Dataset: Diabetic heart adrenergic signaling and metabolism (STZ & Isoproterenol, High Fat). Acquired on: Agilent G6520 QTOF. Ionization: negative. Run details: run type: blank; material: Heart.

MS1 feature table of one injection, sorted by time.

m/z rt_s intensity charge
556.758 364 3.1e3 -
682.682 364 2.2e3 -
680.689 364 2.2e3 -
264.916 364 2.2e3 -
768.675 364 1.7e3 -
368.879 365 2.9e3 -
722.671 365 2.1e3 -
670.734 365 1.9e3 -
632.684 365 1.8e3 -
875.526 365 1.7e3 -
856.554 365 1.5e3 -
251.952 365 1.5e3 -
798.596 365 1.4e3 -
886.583 365 1.4e3 -
330.885 366 2.0e3 -
740.639 366 1.7e3 -
836.627 366 1.6e3 -
998.562 366 1.6e3 -
868.577 366 1.4e3 -
328.888 367 4.9e3 -
820.554 367 1.8e3 -
586.676 367 1.6e3 -
494.801 367 1.5e3 -
174.015 367 1.4e3 -
346.003 367 1.4e3 -
434.848 368 2.8e3 -
474.841 368 1.9e3 -
426.837 368 1.8e3 -
904.558 368 1.7e3 -
982.538 368 1.7e3 -
845.578 368 1.7e3 -
896.562 368 1.7e3 -
388.842 368 1.6e3 -
874.627 368 1.4e3 -
574.797 369 1.6e3 -
790.584 369 1.4e3 -
362.883 370 3.2e3 -
962.530 370 1.4e3 -
444.881 371 2.5e3 -
720.687 371 1.7e3 -
